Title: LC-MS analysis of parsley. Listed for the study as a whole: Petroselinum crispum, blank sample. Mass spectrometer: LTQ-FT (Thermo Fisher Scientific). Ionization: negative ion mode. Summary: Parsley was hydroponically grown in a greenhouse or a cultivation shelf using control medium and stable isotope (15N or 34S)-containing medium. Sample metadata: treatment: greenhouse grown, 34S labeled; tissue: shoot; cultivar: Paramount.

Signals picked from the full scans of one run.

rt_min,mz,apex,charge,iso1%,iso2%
43.55,734.231,5.2e4,1,30,-
43.55,347.172,3.7e4,1,15,-
43.55,855.388,1.8e4,1,42,-
43.55,931.289,1.7e4,1,64,-
43.55,925.394,1.7e4,1,32,-
43.59,545.189,8.2e4,1,28,-
43.59,383.135,7.0e4,1,19,-
43.59,825.210,3.2e4,1,35,-
43.59,783.236,2.4e4,1,39,-
43.59,526.220,2.3e4,-,-,-
43.59,650.035,2.2e4,-,-,-
43.59,613.924,1.9e4,-,-,-
43.59,480.463,1.8e4,-,-,-
43.62,463.183,8.0e4,1,19,-
43.62,889.372,6.5e4,1,53,13
43.62,1093.435,5.9e4,1,52,26
43.62,975.300,5.3e4,1,58,-
43.62,1179.364,4.5e4,1,49,30
43.62,341.125,4.4e4,1,15,-
43.62,1069.452,3.3e4,1,51,24
43.62,581.612,2.6e4,-,-,-
43.62,771.236,2.2e4,1,29,-
43.66,913.373,2.8e4,1,45,-
43.66,395.193,2.0e4,-,-,-
43.69,977.258,6.8e4,1,42,11
43.69,547.204,4.3e4,1,23,-
43.69,433.209,3.2e4,-,-,-
43.69,349.187,2.5e4,-,-,-
43.69,581.620,2.3e4,-,-,-
43.69,526.227,2.2e4,-,-,-
43.69,335.172,1.9e4,-,-,-
43.69,537.220,1.8e4,-,-,-
43.73,711.178,4.1e4,1,27,-
43.73,989.331,3.9e4,1,47,-
43.73,443.193,3.7e4,1,19,-
43.73,397.208,2.8e4,-,-,-
43.73,429.214,2.2e4,-,-,-
43.73,650.045,2.0e4,-,-,-
43.73,387.094,1.9e4,-,-,-
43.73,973.394,1.9e4,1,53,-
43.73,613.932,1.8e4,-,-,-
43.76,695.230,4.4e4,1,33,-
43.76,693.234,3.0e4,1,37,-
43.76,1059.321,2.5e4,1,40,-
43.76,581.188,2.5e4,1,34,-
43.76,855.258,2.3e4,1,35,-
43.76,837.247,1.9e4,1,47,-
43.76,584.163,1.8e4,-,-,-
43.79,651.268,4.8e4,1,35,-
43.79,619.188,3.3e4,1,22,-
43.79,439.219,2.1e4,-,-,-
43.79,485.225,1.9e4,-,-,-
43.79,856.363,1.7e4,1,53,-
43.83,991.346,3.6e4,1,52,18
43.83,357.082,2.4e4,-,-,-
43.83,355.086,1.8e4,-,-,-
43.83,649.235,1.7e4,-,-,-
43.83,1067.362,1.7e4,1,37,-
43.87,397.208,7.6e4,1,18,-
43.87,639.157,5.1e4,1,29,-
43.87,931.346,4.2e4,1,44,26
43.87,901.299,3.7e4,1,53,-
43.87,935.414,3.7e4,1,51,-
43.87,413.146,2.2e4,1,26,-
43.87,827.225,1.7e4,1,52,-
43.94,551.235,2.2e4,-,-,-
43.94,526.219,1.9e4,-,-,-
43.98,595.225,4.7e4,1,34,-
43.98,581.319,3.4e4,1,22,-
43.98,887.320,2.9e4,1,46,-
43.98,1017.440,2.7e4,1,41,-
43.98,535.313,2.2e4,1,23,-
43.98,1041.252,1.8e4,1,57,20
44.01,637.142,5.4e4,1,27,-
44.01,373.187,3.4e4,1,20,-
44.01,417.177,2.5e4,1,27,-
44.05,647.219,4.3e4,1,27,-
44.08,893.294,4.6e4,1,39,11
44.08,572.235,3.6e4,1,25,-
44.08,547.131,3.6e4,1,28,-
44.12,567.266,5.4e4,1,27,-
44.12,727.303,3.7e4,1,25,-
44.12,711.345,3.4e4,1,32,-
44.12,665.303,3.1e4,1,29,-
44.12,725.268,2.9e4,1,28,-
44.12,521.261,2.4e4,1,23,-
44.12,503.141,2.0e4,1,26,-
44.12,631.261,1.7e4,1,39,-
44.19,523.219,7.7e4,1,24,-
44.19,369.120,2.4e4,-,-,-
44.19,465.235,2.2e4,-,-,-
44.19,461.240,2.0e4,-,-,-
44.19,429.214,1.9e4,-,-,-
44.19,645.204,1.8e4,1,34,-
44.23,569.225,6.4e4,1,24,-
44.23,787.210,4.6e4,1,42,-
44.23,519.173,2.9e4,1,21,-
44.23,625.308,1.9e4,1,34,-
44.23,537.329,1.8e4,-,-,-
44.27,545.225,3.8e4,1,24,22
44.27,619.261,2.6e4,1,25,-
44.27,613.178,2.4e4,1,36,-
44.31,311.099,6.3e4,1,10,-
44.31,917.404,5.8e4,1,52,20
44.31,619.188,5.2e4,1,25,-
44.34,999.409,5.3e4,1,43,-
44.34,371.172,4.0e4,1,25,-
44.34,647.293,2.7e4,1,20,-
44.38,415.161,2.4e4,-,-,-
44.42,711.215,9.3e4,1,32,7
44.42,771.272,6.0e4,1,34,-
44.42,535.183,4.1e4,1,27,-
44.42,875.299,3.3e4,1,47,-
44.42,853.278,2.8e4,1,48,-
44.42,597.147,2.0e4,-,-,-
44.42,533.188,1.7e4,-,-,-
44.46,591.173,4.7e4,1,27,-
44.46,361.151,2.1e4,-,-,-
44.46,355.104,1.9e4,-,-,-
44.46,729.392,1.8e4,1,42,-
44.46,717.262,1.8e4,1,35,-
44.46,765.153,1.7e4,1,29,-
44.49,715.376,5.0e4,1,32,9
44.49,821.381,4.8e4,1,33,-
44.49,269.103,2.4e4,-,-,-
44.53,699.179,3.5e4,1,35,-
44.53,631.189,2.3e4,1,23,-
44.53,589.251,1.9e4,-,-,-
44.56,545.264,9.0e4,1,17,-
44.56,857.403,6.7e4,-,-,-
44.56,433.115,5.2e4,1,18,-
44.56,935.247,2.9e4,1,45,-
44.56,633.241,2.8e4,1,36,-
44.56,809.347,2.4e4,1,37,-
44.56,815.392,2.3e4,1,43,-
44.56,705.224,2.0e4,1,32,-
44.60,923.212,7.4e4,1,44,11
44.60,343.069,4.8e4,1,17,-
44.60,625.142,4.2e4,1,27,-
44.60,741.262,3.7e4,1,42,-
44.60,417.214,2.5e4,1,22,-
44.63,609.147,9.3e4,1,27,-
44.63,299.079,5.5e4,-,-,-
44.63,635.126,2.9e4,1,31,-
44.63,673.236,2.6e4,1,28,-
44.63,583.334,2.5e4,-,-,-
44.63,485.167,2.3e4,1,36,-
44.67,347.117,9.1e4,1,14,-
44.67,729.226,7.9e4,1,27,-
44.67,755.183,7.5e4,1,39,-
44.67,665.136,4.3e4,1,28,-
44.67,735.271,4.3e4,1,26,-
44.67,857.201,2.8e4,1,37,-
44.67,467.120,2.8e4,-,-,-
44.67,621.147,2.7e4,1,32,-
44.67,537.126,2.5e4,1,26,-
44.67,1069.305,2.2e4,1,72,-
44.67,421.115,2.0e4,1,23,-
44.67,713.361,1.9e4,1,32,-
44.71,375.166,5.0e4,1,16,-
44.71,1017.440,4.3e4,1,46,-
44.71,817.314,3.0e4,1,37,-
44.71,777.319,2.2e4,1,28,-
44.71,709.329,2.0e4,1,38,-
44.71,619.225,1.9e4,-,-,-
44.71,581.616,1.8e4,-,-,-
44.71,733.275,1.7e4,-,-,-
44.75,761.267,5.6e4,1,40,-
44.75,591.266,3.3e4,1,31,-
44.75,781.220,2.9e4,1,39,-
44.75,725.268,2.5e4,1,41,-
44.75,395.193,1.8e4,-,-,-
44.75,577.287,1.8e4,-,-,-
44.75,501.162,1.8e4,-,-,-
44.79,709.273,6.2e4,1,34,-
44.79,373.187,4.7e4,-,-,-
44.79,803.335,4.1e4,1,40,-
44.79,547.168,3.3e4,1,19,-
44.79,1063.259,3.2e4,1,54,19
44.79,511.240,2.5e4,1,25,-
44.79,619.261,1.8e4,1,31,-
44.83,725.194,6.1e4,1,37,9
44.83,771.199,5.8e4,1,39,9
44.83,945.419,5.2e4,1,48,-
44.83,547.204,4.0e4,-,-,-
44.83,471.151,2.7e4,1,14,-
44.83,427.161,2.0e4,-,-,-
44.83,572.236,1.9e4,-,-,-
44.83,839.299,1.8e4,1,55,-
44.87,463.089,2.5e4,-,-,-
44.87,609.220,2.3e4,1,34,-
44.87,787.361,1.8e4,1,40,-
44.87,567.136,1.8e4,-,-,-
44.91,1019.456,8.4e4,1,39,13
44.91,651.268,4.8e4,1,36,-
44.91,651.157,3.1e4,1,35,-
44.91,783.366,2.7e4,1,40,-
44.91,663.287,2.0e4,1,36,-
44.91,650.021,1.8e4,-,-,-
44.91,975.429,1.8e4,-,-,-
